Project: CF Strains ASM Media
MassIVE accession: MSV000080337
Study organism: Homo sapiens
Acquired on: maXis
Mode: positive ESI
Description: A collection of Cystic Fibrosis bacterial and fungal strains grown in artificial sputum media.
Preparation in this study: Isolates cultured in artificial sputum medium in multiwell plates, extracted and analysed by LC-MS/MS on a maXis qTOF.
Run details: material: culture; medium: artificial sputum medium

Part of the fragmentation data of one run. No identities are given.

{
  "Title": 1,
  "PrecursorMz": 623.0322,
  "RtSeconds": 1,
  "ms2": {"269.9378": 10.0, "274.9370": 5.5, "288.9852": 6.0, "331.9497": 11.7, "349.9585": 8.9, "351.9618": 7.2, "352.9470": 7.0, "373.9662": 10.3, "393.9715": 22.4, "396.9557": 7.4, "411.9821": 6.8, "413.9785": 10.0, "415.9719": 16.3, "455.9907": 33.3, "456.9945": 5.6, "458.9823": 6.8, "475.9945": 15.5, "477.9924": 24.7, "540.0067": 97.1, "558.0181": 16.1, "559.0342": 11.4, "623.0345": 100.0}
}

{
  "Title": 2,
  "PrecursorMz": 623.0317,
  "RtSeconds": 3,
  "ms2": {"245.9395": 7.4, "248.9832": 7.0, "289.9421": 10.9, "290.9268": 8.0, "291.9380": 6.6, "292.9258": 9.2, "309.9543": 7.9, "331.9540": 7.8, "333.9463": 8.7, "351.9560": 10.2, "353.9578": 13.0, "393.9705": 15.0, "395.9814": 11.0, "413.9742": 11.7, "415.9690": 13.9, "455.9837": 14.1, "475.9924": 20.6, "477.9887": 27.5, "540.0051": 100.0, "541.0076": 20.3, "558.0135": 27.6, "623.0306": 94.6}
}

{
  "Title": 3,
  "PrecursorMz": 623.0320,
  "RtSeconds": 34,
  "ms2": {"125.9915": 5.7, "269.9351": 8.1, "289.9424": 7.9, "331.9511": 6.7, "351.9610": 8.4, "353.9502": 15.0, "354.9391": 5.3, "393.9731": 14.7, "413.9788": 9.0, "415.9695": 6.1, "455.9868": 11.4, "475.9939": 16.2, "477.9932": 14.9, "478.9870": 7.2, "494.0041": 6.8, "496.0100": 5.5, "540.0059": 58.0, "541.0072": 9.8, "558.0128": 17.3, "559.0197": 6.9, "602.0230": 6.0, "623.0306": 100.0}
}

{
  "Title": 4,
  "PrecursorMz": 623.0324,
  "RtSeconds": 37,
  "ms2": {"267.9392": 7.6, "289.9416": 7.8, "291.9341": 10.9, "292.0027": 8.1, "292.9236": 8.1, "311.9464": 10.0, "329.9639": 9.5, "331.9530": 13.9, "351.9704": 15.4, "373.9719": 8.5, "393.9686": 27.4, "395.9662": 10.3, "413.9761": 7.9, "415.9717": 8.1, "455.9879": 21.6, "457.9812": 12.6, "475.9947": 23.7, "477.9898": 44.3, "540.0035": 100.0, "541.0140": 12.1, "558.0154": 36.4, "623.0306": 94.1}
}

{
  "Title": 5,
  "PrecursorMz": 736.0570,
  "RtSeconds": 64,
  "ms2": {"98.9186": 6.7, "115.0387": 10.3, "162.0440": 9.7, "191.9491": 7.6, "346.1797": 9.4, "423.9305": 7.1, "454.2333": 12.0, "456.7108": 7.6, "457.2424": 11.3, "558.7375": 6.9, "564.8721": 8.0, "566.8156": 8.0, "582.9247": 9.0, "586.4384": 9.5, "588.8291": 7.4, "600.9689": 8.6, "617.3948": 9.5, "644.0109": 100.0, "644.0944": 10.3, "645.0110": 25.4, "646.0144": 6.9, "700.6298": 8.4}
}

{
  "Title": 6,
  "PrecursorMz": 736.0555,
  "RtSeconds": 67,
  "ms2": {"115.0362": 12.6, "152.0582": 9.2, "188.0663": 8.8, "351.9361": 11.2, "374.8054": 8.0, "400.2495": 8.0, "471.7608": 9.2, "477.9378": 11.8, "504.0601": 11.2, "539.9387": 8.6, "554.7880": 8.6, "562.9507": 11.0, "567.7884": 10.0, "640.2791": 11.2, "644.0059": 100.0, "644.1385": 17.9, "645.0202": 13.0, "646.0059": 9.6, "660.8483": 10.0, "661.8196": 11.6, "662.8377": 8.2, "687.1097": 10.4}
}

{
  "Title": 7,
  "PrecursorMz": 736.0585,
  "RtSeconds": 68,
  "ms2": {"115.0381": 23.7, "200.0329": 12.7, "208.9669": 8.3, "324.1040": 12.1, "343.3191": 9.4, "357.9581": 9.2, "388.2509": 11.2, "441.8752": 8.8, "450.8500": 8.6, "478.1158": 10.1, "494.7490": 9.4, "514.7468": 9.7, "515.1076": 10.8, "531.0238": 8.3, "578.6703": 14.7, "584.9034": 11.2, "615.1047": 8.3, "622.0065": 9.7, "623.0530": 8.3, "644.0115": 100.0, "645.0137": 15.6, "646.0124": 11.2}
}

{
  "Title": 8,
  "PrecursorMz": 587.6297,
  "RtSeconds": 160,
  "ms2": {"81.0334": 11.5, "82.0386": 13.2, "112.0524": 41.9, "134.1788": 19.2, "136.0623": 100.0, "137.0639": 25.1, "152.0541": 42.9, "161.0636": 11.5, "188.0663": 11.3, "213.0905": 13.8, "216.0876": 63.6, "232.0786": 13.6, "237.0471": 14.4, "315.0708": 11.1, "316.1515": 11.1, "332.0681": 18.2, "345.0635": 13.0, "385.0769": 11.9, "481.1241": 13.6, "492.0688": 10.7, "502.2541": 12.1, "568.7479": 10.9}
}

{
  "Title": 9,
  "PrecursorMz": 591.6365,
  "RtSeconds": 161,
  "ms2": {"112.0492": 13.7, "134.0315": 9.0, "136.0605": 100.0, "152.0590": 16.7, "154.0550": 10.0, "161.0647": 9.3, "192.0729": 8.0, "207.0861": 8.3, "216.0865": 15.0, "217.0976": 8.1, "225.0918": 8.4, "229.1474": 7.4, "232.0816": 11.2, "232.1105": 7.0, "290.0629": 8.5, "366.9156": 6.6, "376.9713": 7.2, "460.9218": 8.3, "472.8148": 7.1, "492.0683": 16.5, "493.1056": 9.7, "512.0533": 6.6}
}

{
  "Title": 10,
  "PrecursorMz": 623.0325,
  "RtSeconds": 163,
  "ms2": {"222.9697": 11.9, "232.9849": 6.8, "247.9843": 7.4, "289.9412": 10.7, "309.9491": 8.2, "329.9601": 8.8, "331.9576": 7.1, "351.9594": 10.7, "393.9677": 24.0, "395.9699": 7.9, "415.9755": 22.5, "455.9859": 30.4, "457.9854": 12.0, "475.9890": 37.9, "476.1054": 8.2, "477.9853": 43.6, "478.9949": 9.0, "540.0067": 92.7, "541.0084": 12.6, "558.0123": 32.5, "559.0141": 8.1, "623.0315": 100.0}
}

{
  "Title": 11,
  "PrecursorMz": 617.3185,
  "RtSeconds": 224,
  "ms2": {"120.0928": 59.9, "131.0007": 45.1, "172.8175": 53.5, "185.0933": 76.8, "186.1278": 40.8, "221.1364": 49.3, "233.1521": 50.7, "241.0829": 45.1, "250.0099": 45.1, "260.1946": 40.1, "266.1410": 42.3, "284.1383": 47.9, "312.9225": 40.8, "329.9568": 79.6, "341.0286": 43.0, "341.1397": 40.8, "410.9790": 42.3, "412.1242": 54.2, "431.1689": 43.0, "477.9990": 55.6, "511.2805": 40.8, "540.0118": 100.0}
}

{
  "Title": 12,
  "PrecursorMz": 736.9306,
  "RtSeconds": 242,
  "ms2": {"136.0806": 11.7, "141.1000": 9.3, "200.1060": 13.3, "213.1236": 38.5, "214.1190": 10.5, "228.0984": 10.3, "228.1555": 11.0, "315.9536": 10.0, "352.0927": 11.4, "372.6801": 10.7, "474.9106": 10.8, "513.7100": 10.5, "556.8359": 10.5, "568.7526": 10.0, "583.2604": 10.1, "587.6470": 11.0, "602.3533": 10.5, "611.1719": 11.0, "644.0110": 100.0, "645.0151": 32.5, "645.2430": 9.1, "646.0316": 9.1}
}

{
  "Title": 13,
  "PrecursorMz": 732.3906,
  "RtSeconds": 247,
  "ms2": {"115.0360": 10.8, "120.0797": 9.0, "213.1283": 9.1, "217.0758": 7.7, "249.1587": 9.1, "253.1375": 9.6, "268.1651": 8.2, "316.1799": 7.3, "322.0569": 9.1, "367.1938": 9.1, "391.9255": 7.3, "397.2805": 8.5, "440.8565": 7.7, "582.3058": 8.4, "638.3442": 7.3, "644.0123": 100.0, "644.1078": 7.5, "645.0071": 12.9, "645.0593": 8.9, "693.7776": 7.3, "720.3294": 8.1, "732.3909": 26.6}
}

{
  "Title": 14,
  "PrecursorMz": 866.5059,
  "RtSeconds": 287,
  "ms2": {"115.0343": 9.4, "200.1396": 7.3, "215.1323": 9.4, "225.1089": 7.4, "228.1313": 23.5, "239.1634": 7.7, "280.8438": 8.7, "295.3204": 7.7, "303.2988": 9.2, "342.1964": 14.4, "415.2530": 8.4, "444.2056": 7.0, "473.2788": 100.0, "473.3438": 13.0, "474.2781": 24.1, "475.3422": 8.3, "535.3106": 10.8, "572.3390": 11.6, "573.3500": 9.4, "774.9834": 8.8, "796.9290": 7.1, "866.4930": 7.3}
}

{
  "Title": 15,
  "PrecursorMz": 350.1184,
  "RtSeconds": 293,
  "ms2": {"53.0200": 13.8, "119.0602": 13.6, "137.0981": 9.2, "146.0590": 9.8, "149.0095": 10.7, "157.0175": 12.5, "164.9848": 12.8, "166.9824": 10.5, "176.0649": 9.6, "184.9859": 10.7, "186.1303": 15.1, "194.9543": 12.1, "202.0735": 9.4, "203.1431": 9.2, "217.1606": 13.0, "224.0574": 10.7, "233.1899": 100.0, "234.1925": 34.3, "234.2245": 11.3, "251.0321": 11.5, "332.1408": 9.2, "333.1559": 9.4}
}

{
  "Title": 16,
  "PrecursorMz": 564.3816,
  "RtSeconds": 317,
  "ms2": {"93.0532": 32.6, "97.0374": 23.7, "115.0450": 24.3, "130.0434": 35.4, "136.0620": 24.3, "170.0583": 23.7, "172.0289": 38.1, "184.0721": 27.1, "214.9428": 33.1, "248.9138": 32.0, "279.0910": 24.3, "286.9059": 23.7, "353.1115": 25.4, "353.2161": 28.2, "405.2278": 33.7, "453.1827": 24.3, "456.1328": 23.7, "472.8750": 26.5, "488.0508": 35.4, "498.7983": 27.1, "514.2325": 32.6, "564.3834": 100.0}
}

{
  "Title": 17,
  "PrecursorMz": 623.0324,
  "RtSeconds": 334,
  "ms2": {"168.0004": 14.3, "226.9767": 10.9, "289.9467": 12.7, "311.9468": 12.6, "331.9477": 17.7, "334.9361": 19.0, "351.9635": 23.2, "353.9599": 14.3, "391.9727": 12.0, "393.9719": 46.8, "413.9776": 17.6, "415.9717": 18.7, "455.9859": 27.9, "457.9793": 12.8, "475.9967": 21.9, "477.9868": 41.6, "540.0042": 81.2, "541.0051": 34.2, "558.0115": 27.3, "560.0110": 15.9, "621.4210": 57.7, "623.0309": 100.0}
}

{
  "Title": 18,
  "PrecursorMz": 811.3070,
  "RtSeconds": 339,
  "ms2": {"184.0777": 12.4, "197.0749": 8.9, "356.2036": 12.0, "382.6775": 15.0, "409.1615": 12.8, "410.1848": 10.2, "425.1354": 100.0, "425.9050": 11.6, "426.1422": 43.5, "426.7505": 10.8, "427.1336": 29.9, "428.1346": 10.6, "461.0964": 9.6, "519.0353": 9.1, "558.3798": 9.8, "558.8591": 9.6, "611.7220": 11.8, "623.0278": 9.4, "663.1390": 12.6, "663.3848": 10.4, "682.7962": 9.8, "699.0250": 10.6}
}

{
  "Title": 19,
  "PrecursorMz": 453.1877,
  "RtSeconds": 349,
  "ms2": {"103.0695": 11.1, "107.0857": 13.9, "123.1265": 11.8, "124.1145": 11.5, "126.0933": 13.0, "133.0667": 11.3, "145.0469": 10.7, "182.0336": 13.2, "182.9466": 11.3, "195.0292": 11.3, "202.1114": 17.9, "204.0564": 11.1, "210.2188": 11.7, "226.0734": 16.5, "283.8870": 10.9, "300.1913": 10.7, "307.2445": 11.8, "314.1611": 10.9, "319.2162": 11.1, "348.9070": 10.5, "359.2040": 13.0, "453.1876": 100.0}
}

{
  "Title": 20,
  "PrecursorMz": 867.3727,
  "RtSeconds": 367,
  "ms2": {"266.7310": 2.2, "437.1899": 12.0, "438.1940": 4.4, "440.3217": 2.0, "453.1674": 100.0, "454.1696": 17.8, "454.2673": 2.0, "455.1658": 9.9, "456.1757": 3.1, "569.0696": 4.4}
}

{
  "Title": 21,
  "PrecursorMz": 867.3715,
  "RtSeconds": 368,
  "ms2": {"115.0768": 3.8, "137.0583": 3.5, "186.0621": 3.8, "205.1279": 3.5, "242.1388": 3.1, "363.9091": 3.4, "382.9609": 3.6, "420.0093": 3.7, "437.1907": 11.6, "438.1950": 8.2, "450.1445": 4.8, "451.1784": 3.4, "453.1659": 100.0, "453.8975": 4.0, "454.1668": 28.3, "455.1647": 13.6, "457.2025": 3.7, "573.1545": 3.8, "585.3735": 3.5, "603.5349": 4.0, "607.5395": 3.3, "816.4509": 4.2}
}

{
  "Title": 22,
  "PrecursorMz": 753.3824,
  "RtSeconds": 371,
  "ms2": {"86.1009": 10.9, "113.0221": 9.8, "131.0018": 8.9, "144.0718": 8.7, "149.0119": 12.2, "154.0452": 8.4, "201.1260": 11.2, "229.1925": 11.9, "231.1105": 9.2, "277.1419": 10.5, "294.9892": 8.5, "335.2278": 9.7, "363.0079": 8.4, "370.1822": 9.1, "433.4085": 8.0, "437.1924": 100.0, "438.1956": 46.2, "453.1628": 11.9, "492.2540": 9.9, "516.3581": 8.7, "751.3872": 8.4, "751.4830": 8.2}
}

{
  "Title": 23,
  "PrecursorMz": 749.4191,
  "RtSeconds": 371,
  "ms2": {"131.0018": 11.4, "131.0701": 16.8, "153.0402": 10.8, "196.0076": 11.2, "207.0975": 13.5, "228.9488": 12.5, "252.9254": 11.6, "281.1357": 13.7, "333.2032": 12.2, "335.2157": 13.5, "335.2426": 12.7, "337.2267": 10.8, "397.9580": 11.0, "410.9463": 17.6, "437.1918": 100.0, "438.1986": 28.4, "438.2322": 20.8, "479.1900": 11.0, "513.8902": 10.6, "541.0199": 12.2, "567.1750": 12.2, "605.5546": 13.7}
}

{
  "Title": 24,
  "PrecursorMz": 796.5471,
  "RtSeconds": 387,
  "ms2": {"137.0563": 24.0, "209.1509": 17.5, "229.0091": 20.0, "240.1761": 16.4, "252.0759": 20.0, "382.8685": 21.1, "383.1252": 18.6, "398.2041": 18.2, "533.1150": 21.5, "567.2983": 18.2, "611.2586": 24.7, "618.2001": 19.6, "619.3474": 16.7, "622.1803": 16.4, "666.2609": 15.6, "676.9659": 16.4, "688.8931": 16.7, "709.3167": 16.4, "736.1055": 20.0, "748.2033": 20.7, "775.4768": 22.9, "796.5466": 100.0}
}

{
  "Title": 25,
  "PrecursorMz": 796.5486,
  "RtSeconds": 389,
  "ms2": {"126.9250": 26.9, "151.0059": 23.3, "198.9603": 25.6, "202.1413": 22.0, "205.0970": 22.9, "211.1045": 21.1, "215.1003": 25.6, "347.1788": 20.6, "365.1015": 23.3, "371.1525": 28.7, "387.9571": 26.0, "399.1525": 23.3, "418.2382": 25.1, "429.1482": 25.1, "500.3713": 23.3, "617.3301": 20.2, "622.1948": 20.6, "661.3234": 25.6, "730.0178": 26.9, "784.6926": 23.8, "794.3704": 28.7, "796.5431": 100.0}
}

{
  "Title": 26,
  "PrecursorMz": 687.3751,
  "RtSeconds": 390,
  "ms2": {"133.0872": 3.7, "176.1756": 3.8, "317.1409": 11.4, "318.1478": 3.7, "323.1608": 3.3, "324.1569": 4.8, "335.1506": 22.5, "336.1624": 9.4, "353.1620": 9.3, "369.1500": 3.8, "371.1610": 4.2, "395.1274": 3.3, "407.8570": 3.1, "409.0823": 3.5, "409.1892": 100.0, "409.2667": 6.6, "410.1939": 14.5, "411.1916": 7.4, "424.9988": 3.2, "478.3154": 3.4, "491.1076": 4.2, "595.3209": 6.1}
}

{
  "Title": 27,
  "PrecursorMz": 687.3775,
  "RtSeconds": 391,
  "ms2": {"54.0702": 5.1, "156.0773": 7.0, "196.9940": 4.8, "222.0860": 4.2, "243.1487": 6.4, "282.2715": 4.5, "317.1407": 16.0, "335.1508": 22.6, "336.1649": 5.1, "352.4022": 4.4, "353.1655": 14.7, "356.3614": 5.4, "368.1083": 4.5, "371.1576": 8.5, "371.1945": 6.0, "372.1608": 4.3, "409.1899": 100.0, "410.1927": 34.4, "410.2481": 4.4, "410.2816": 4.4, "411.1917": 13.0, "431.0858": 4.8}
}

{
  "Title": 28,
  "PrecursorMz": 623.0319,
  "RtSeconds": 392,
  "ms2": {"125.9931": 10.8, "204.9946": 11.4, "248.9766": 10.6, "290.9246": 11.8, "301.1725": 13.9, "323.1571": 11.2, "324.1595": 15.6, "346.1869": 10.8, "351.8353": 12.4, "353.9489": 15.0, "373.9683": 22.6, "393.9677": 26.2, "413.9735": 20.7, "415.9709": 13.9, "455.9843": 13.9, "475.9894": 17.5, "476.9864": 12.6, "477.9891": 58.4, "540.0052": 68.5, "541.0059": 11.1, "558.0200": 24.6, "623.0305": 100.0}
}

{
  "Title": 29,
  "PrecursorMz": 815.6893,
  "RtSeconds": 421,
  "ms2": {"104.1074": 7.6, "105.1097": 10.1, "166.1641": 8.4, "169.9159": 7.3, "184.0742": 100.0, "185.0717": 9.1, "195.0959": 9.1, "199.0978": 7.8, "199.1315": 10.6, "265.1235": 8.8, "309.1325": 8.1, "315.1909": 7.5, "319.3335": 7.3, "365.2688": 8.9, "449.7956": 7.1, "511.0733": 7.1, "539.0152": 7.8, "552.4962": 7.8, "587.3869": 7.5, "633.5770": 7.8, "664.3227": 7.3, "738.5289": 7.8}
}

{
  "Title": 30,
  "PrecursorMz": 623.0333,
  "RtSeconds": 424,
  "ms2": {"265.0056": 8.7, "283.0164": 19.3, "331.9565": 8.1, "341.3052": 8.9, "342.2944": 8.4, "353.9606": 17.7, "391.9626": 10.3, "393.9715": 8.8, "413.9820": 10.7, "415.9725": 18.2, "416.9703": 9.9, "443.2613": 7.8, "455.9855": 19.0, "475.9938": 26.4, "477.9874": 34.6, "478.9850": 9.5, "540.0061": 100.0, "540.0696": 8.0, "541.0125": 13.1, "558.0154": 22.0, "559.0078": 8.4, "623.0309": 54.7}
}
